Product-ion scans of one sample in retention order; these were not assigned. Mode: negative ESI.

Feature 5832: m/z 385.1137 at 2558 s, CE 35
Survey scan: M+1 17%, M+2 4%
MZ	Rel. Int.
136.9490	201
181.1426	20
225.2113	37
249.0706	1000
250.1240	26
267.0987	213
268.0905	225
269.2117	82
341.1357	55

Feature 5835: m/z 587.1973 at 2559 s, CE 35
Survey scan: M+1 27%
MZ	Rel. Int.
173.0957	109
299.1078	15
305.1328	19
411.3241	10
413.2392	535
417.2859	27
431.2152	1000
433.2637	76
449.2587	167
457.9613	15
527.3039	11
543.3423	11
551.4362	15
569.2717	22

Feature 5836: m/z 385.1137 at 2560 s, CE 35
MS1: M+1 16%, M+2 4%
MZ	Rel. Int.
136.9272	155
181.1361	13
192.9800	11
225.0571	24
249.0663	1000
250.1030	11
267.1002	188
268.0620	228
269.1525	72
341.0953	58

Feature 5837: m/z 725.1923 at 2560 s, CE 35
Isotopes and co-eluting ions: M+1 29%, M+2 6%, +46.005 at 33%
MZ	Rel. Int.
269.1187	138
270.2122	18
431.2070	56
432.2655	10
545.2393	1000
546.2500	321
563.2462	184
564.2817	57
605.2068	15

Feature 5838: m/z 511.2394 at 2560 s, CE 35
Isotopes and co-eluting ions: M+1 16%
MZ	Rel. Int.
175.0145	17
331.2051	25
335.3442	26
349.3036	83
393.2339	12
415.0148	13
431.2264	547
451.2816	23
451.9178	11
465.3398	1000
467.1388	43
475.2935	27
480.1521	13
492.7452	11
493.4225	67

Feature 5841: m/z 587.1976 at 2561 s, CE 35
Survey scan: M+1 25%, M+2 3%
MZ	Rel. Int.
173.0952	138
196.9664	12
299.1516	12
305.2093	14
347.2023	17
413.1997	555
417.3518	47
431.2115	1000
433.0955	42
449.2422	167
458.3181	13
543.2971	14
569.4365	41

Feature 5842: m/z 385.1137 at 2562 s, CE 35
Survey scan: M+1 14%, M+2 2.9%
MZ	Rel. Int.
136.9474	182
181.0465	12
193.0798	14
225.0783	29
249.0790	1000
250.1022	16
267.0788	179
268.1124	234
269.1066	58
341.1718	43

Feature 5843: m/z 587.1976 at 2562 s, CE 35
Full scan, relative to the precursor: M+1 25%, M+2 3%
MZ	Rel. Int.
173.1350	156
174.0708	78
194.0408	29
204.9150	23
283.1967	27
301.1465	177
306.0632	34
307.3632	24
373.2418	27
385.3803	52
389.1867	42
403.2551	809
409.0691	23
413.2012	155
414.2969	744
415.2548	206
431.2879	645
432.1995	1000
433.1465	409
435.2410	23
449.2413	92
450.2281	342
451.3601	71
459.4568	29
487.1638	24
500.9999	31
515.3428	33
529.2949	78
543.2160	94
544.2643	51
545.2479	128
547.3227	235
551.3729	41
559.4207	51
570.3447	54
571.2938	162

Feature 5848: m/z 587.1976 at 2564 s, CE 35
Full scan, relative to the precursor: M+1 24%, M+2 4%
MZ	Rel. Int.
173.0598	126
174.1514	55
239.0502	23
288.1849	21
293.1740	20
299.3228	23
301.1056	93
305.2626	16
306.2361	16
373.3303	24
403.2560	186
413.1855	346
414.2583	514
415.2206	161
418.3970	15
421.1733	23
431.2061	511
432.2202	1000
433.2674	371
434.3546	20
449.2867	97
450.3503	192
451.3456	85
467.1540	39
483.2671	15
487.0967	21
499.3366	14
515.2550	56
529.2888	46
543.3246	106
545.3060	135
546.9084	24
547.5140	40
569.2172	15
570.2978	33
571.2805	88

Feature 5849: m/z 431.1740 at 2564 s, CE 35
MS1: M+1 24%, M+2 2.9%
MZ	Rel. Int.
135.8939	79
137.0148	731
149.1535	121
183.1175	43
209.1596	110
225.1225	123
227.1082	28
233.2276	382
235.1434	60
237.2293	236
239.2310	105
249.1555	31
251.1188	38
263.2111	28
267.1369	865
269.1973	134
273.2650	550
277.2819	174
279.2365	139
285.3010	33
289.2220	42
291.3417	57
293.0700	37
295.3223	23
307.2161	1000
311.3216	33
325.1497	125
331.3715	23
369.2616	33
371.3191	62
373.3396	40
385.4192	53
387.3919	79
389.3664	34
395.2421	24
413.2440	241

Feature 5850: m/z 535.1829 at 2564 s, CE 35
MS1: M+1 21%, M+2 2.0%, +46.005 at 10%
MZ	Rel. Int.
329.1834	1000
373.2065	22
447.2120	18
491.1862	431

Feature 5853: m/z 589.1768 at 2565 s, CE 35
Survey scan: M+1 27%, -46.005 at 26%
MZ	Rel. Int.
173.1076	179
239.1568	20
244.8449	17
301.1667	72
305.2110	12
371.2761	16
389.1279	33
403.2375	71
413.2459	189
414.1850	532
415.2131	105
418.2056	12
423.3563	11
431.2051	456
432.2224	1000
433.3015	182
434.3787	15
441.1849	12
449.3913	103
450.2816	192
451.3047	55
485.0837	16
487.1896	68
510.6202	18
513.1874	44
515.2943	84
529.2642	15
541.2474	36
543.2324	137
544.4557	16
545.3052	64
547.4791	34
559.3860	15
569.5573	14
570.6661	44
571.2951	76

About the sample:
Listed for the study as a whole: Petroselinum crispum, blank sample
Mass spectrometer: LTQ-FT (Thermo Fisher Scientific)
This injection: tissue: root; cultivar: Paramount; organism: Petroselinum crispum
Project: LC-MS analysis of parsley
